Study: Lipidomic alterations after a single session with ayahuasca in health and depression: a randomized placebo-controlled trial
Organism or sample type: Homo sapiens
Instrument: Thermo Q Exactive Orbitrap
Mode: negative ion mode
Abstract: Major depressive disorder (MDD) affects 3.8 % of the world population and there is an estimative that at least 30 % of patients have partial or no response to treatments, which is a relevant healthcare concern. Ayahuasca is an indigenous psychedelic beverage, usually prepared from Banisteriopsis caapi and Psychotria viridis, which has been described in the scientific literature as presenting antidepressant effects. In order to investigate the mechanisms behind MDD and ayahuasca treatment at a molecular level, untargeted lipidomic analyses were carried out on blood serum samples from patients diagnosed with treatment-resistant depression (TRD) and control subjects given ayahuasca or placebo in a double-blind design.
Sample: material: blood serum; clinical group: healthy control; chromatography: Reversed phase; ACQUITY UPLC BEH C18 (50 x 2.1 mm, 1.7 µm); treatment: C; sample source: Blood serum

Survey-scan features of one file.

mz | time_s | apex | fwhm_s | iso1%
503.0311 | 47 | 8.5e4 | 5 | -
210.8422 | 48 | 4.5e5 | 4 | -
326.7594 | 48 | 4.3e5 | 5 | -
210.9383 | 48 | 4.1e5 | 5 | -
215.0924 | 48 | 3.8e5 | 7 | -
146.0459 | 48 | 3.6e5 | 3 | -
149.0455 | 48 | 3.6e5 | 3 | -
227.0926 | 48 | 3.4e5 | 4 | -
328.7566 | 48 | 3.1e5 | 5 | -
220.9413 | 48 | 3.1e5 | 4 | -
243.1600 | 48 | 2.9e5 | 5 | -
384.7182 | 48 | 2.9e5 | 4 | -
185.0820 | 48 | 2.8e5 | 9 | -
217.1080 | 48 | 2.7e5 | 6 | -
386.7152 | 48 | 2.5e5 | 4 | -
324.7625 | 48 | 2.4e5 | 4 | -
259.0827 | 48 | 2.3e5 | 4 | -
442.6769 | 48 | 2.2e5 | 4 | -
502.6326 | 48 | 2.1e5 | 5 | -
413.2002 | 48 | 2.1e5 | 5 | -
191.0561 | 48 | 2.1e5 | 7 | -
273.1346 | 48 | 2.1e5 | 5 | -
294.8148 | 48 | 2.0e5 | 3 | -
222.9383 | 48 | 1.9e5 | 4 | -
227.1289 | 48 | 1.8e5 | 7 | -
244.9081 | 48 | 1.8e5 | 4 | -
239.0929 | 48 | 1.8e5 | 6 | -
229.1446 | 48 | 1.8e5 | 5 | -
257.1760 | 48 | 1.7e5 | 6 | -
205.0719 | 48 | 1.6e5 | 6 | -
157.0505 | 48 | 1.5e5 | 7 | -
247.0823 | 48 | 1.5e5 | 4 | -
301.1294 | 48 | 1.3e5 | 7 | -
167.9972 | 48 | 1.3e5 | 4 | -
303.1085 | 48 | 1.2e5 | 4 | -
155.1078 | 48 | 1.2e5 | 9 | -
285.1709 | 48 | 1.0e5 | 4 | -
153.0921 | 48 | 8.6e4 | 10 | -
161.0092 | 48 | 7.9e4 | 5 | -
397.2051 | 48 | 4.4e5 | 3 | -
541.1235 | 48 | 3.4e5 | 4 | -
143.0349 | 48 | 3.0e5 | 5 | -
171.0663 | 48 | 2.9e5 | 4 | -
258.9164 | 48 | 2.5e5 | 7 | -
198.9755 | 48 | 1.6e5 | 7 | -
176.9007 | 48 | 1.5e5 | 6 | -
127.0764 | 48 | 1.5e5 | 6 | -
331.1762 | 48 | 1.4e5 | 9 | -
181.0506 | 48 | 1.4e5 | 7 | -
425.1175 | 48 | 1.3e5 | 3 | -
345.1553 | 48 | 1.3e5 | 7 | -
267.1238 | 48 | 1.1e5 | 6 | -
389.1816 | 48 | 1.0e5 | 21 | -
312.8989 | 49 | 2.9e5 | 2 | -
398.9367 | 49 | 1.3e5 | 3 | -
290.8836 | 49 | 1.1e5 | 4 | -
141.0112 | 50 | 3.9e5 | 10 | -
251.9987 | 50 | 3.4e5 | 3 | -
452.1364 | 50 | 1.5e5 | 3 | -
385.9704 | 50 | 1.4e5 | 63 | -
141.0080 | 50 | 1.3e5 | 9 | -
362.9817 | 50 | 1.0e5 | 5 | -
183.0330 | 50 | 1.0e5 | 38 | -
467.3129 | 50 | 1.0e5 | 7 | -
546.2587 | 50 | 9.5e4 | 7 | -
130.9922 | 50 | 8.2e4 | 5 | -
209.9690 | 51 | 3.6e5 | 7 | -
291.0075 | 51 | 2.4e5 | 9 | -
117.0558 | 51 | 2.1e5 | 6 | -
140.9129 | 51 | 1.9e5 | 10 | -
209.0819 | 51 | 1.5e5 | 5 | -
395.1897 | 51 | 1.0e5 | 4 | -
189.1133 | 51 | 7.9e4 | 6 | -
137.0356 | 51 | 3.2e5 | 6 | -
159.1026 | 51 | 1.8e5 | 7 | -
131.0713 | 51 | 1.6e5 | 9 | -
282.9483 | 51 | 1.3e5 | 9 | -
188.0717 | 51 | 9.5e4 | 4 | -
263.0126 | 51 | 9.1e4 | 6 | -
274.1046 | 51 | 8.7e4 | 6 | -
148.9701 | 52 | 2.1e5 | 7 | -
255.1028 | 52 | 1.4e5 | 4 | -
145.0869 | 52 | 1.2e5 | 13 | -
214.1449 | 52 | 8.7e4 | 3 | -
173.1182 | 53 | 1.9e5 | 9 | -
144.0277 | 53 | 1.8e5 | 7 | -
188.8975 | 53 | 1.3e5 | 7 | -
146.9720 | 53 | 1.2e5 | 6 | -
149.0607 | 53 | 1.2e5 | 13 | -
185.1295 | 53 | 8.9e4 | 4 | -
146.9614 | 53 | 8.9e4 | 6 | -
146.9828 | 54 | 4.1e5 | 4 | -
311.1403 | 54 | 2.5e5 | 6 | -
141.0626 | 54 | 1.9e5 | 5 | -
140.9733 | 54 | 1.8e5 | 8 | -
103.0401 | 54 | 1.2e5 | 7 | -
228.1604 | 54 | 1.0e5 | 4 | -
125.0432 | 54 | 1.0e5 | 66 | -
141.0122 | 54 | 3.9e5 | 7 | -
262.9896 | 54 | 3.2e5 | 6 | -
